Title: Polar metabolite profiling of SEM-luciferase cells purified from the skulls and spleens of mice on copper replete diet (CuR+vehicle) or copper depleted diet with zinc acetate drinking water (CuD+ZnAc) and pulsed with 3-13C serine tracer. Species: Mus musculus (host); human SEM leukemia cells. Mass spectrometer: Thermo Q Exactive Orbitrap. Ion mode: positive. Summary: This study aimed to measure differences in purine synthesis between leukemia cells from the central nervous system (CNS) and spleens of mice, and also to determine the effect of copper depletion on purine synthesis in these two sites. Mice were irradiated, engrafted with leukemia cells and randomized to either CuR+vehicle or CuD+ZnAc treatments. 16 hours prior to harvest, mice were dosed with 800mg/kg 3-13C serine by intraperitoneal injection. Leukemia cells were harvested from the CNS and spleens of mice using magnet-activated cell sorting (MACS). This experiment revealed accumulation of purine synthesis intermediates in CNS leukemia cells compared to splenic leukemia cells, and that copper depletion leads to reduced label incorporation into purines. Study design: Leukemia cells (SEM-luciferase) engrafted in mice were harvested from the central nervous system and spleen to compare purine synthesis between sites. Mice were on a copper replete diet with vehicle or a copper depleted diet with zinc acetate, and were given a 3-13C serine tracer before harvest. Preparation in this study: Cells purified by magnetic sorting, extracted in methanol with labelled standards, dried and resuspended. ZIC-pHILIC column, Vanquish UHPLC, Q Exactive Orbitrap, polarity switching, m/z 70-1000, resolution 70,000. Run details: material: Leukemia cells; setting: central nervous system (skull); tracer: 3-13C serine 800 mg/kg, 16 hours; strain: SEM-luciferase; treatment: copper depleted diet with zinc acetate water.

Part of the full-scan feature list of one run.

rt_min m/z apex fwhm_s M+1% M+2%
7.34 137.065 2.4e5 71 - -
7.34 180.086 2.2e5 8 - -
7.34 80.948 2.2e5 13 - -
7.34 113.071 2.1e5 15 - -
7.34 355.217 2.0e5 14 - -
7.35 171.112 1.1e6 80 - -
7.35 145.169 3.2e5 57 - -
7.35 177.086 2.9e5 22 - -
7.35 236.108 2.8e5 8 - -
7.35 245.107 2.8e5 22 - -
7.35 237.103 2.7e5 14 - -
7.35 368.297 2.0e5 8 - -
7.35 275.066 1.7e5 9 - -
7.35 280.092 1.7e5 13 - -
7.37 401.192 1.5e6 16 - -
7.37 205.066 1.5e6 9 - -
7.37 219.094 1.3e6 16 - -
7.37 232.038 1.2e6 15 - -
7.37 192.086 1.1e6 10 - -
7.37 250.086 9.4e5 15 - -
7.37 214.030 7.2e5 10 - -
7.37 131.162 7.0e5 55 - -
7.37 174.075 5.9e5 18 - -
7.37 146.044 5.4e5 13 - -
7.37 719.986 5.3e5 14 - -
7.37 229.114 5.1e5 15 - -
7.37 308.122 5.0e5 11 - -
7.37 396.373 4.8e5 15 - -
7.37 227.099 4.3e5 23 - -
7.37 117.067 4.2e5 14 - -
7.37 257.069 3.5e5 18 - -
7.37 563.077 3.3e5 8 - -
7.37 89.107 3.3e5 9 - -
7.37 298.085 2.9e5 78 - -
7.37 301.041 2.8e5 14 - -
7.37 317.168 2.8e5 16 - -
7.37 161.091 2.8e5 13 - -
7.37 577.380 2.0e5 10 - -
7.37 250.045 1.8e5 8 - -
7.39 219.131 1.5e6 21 - -
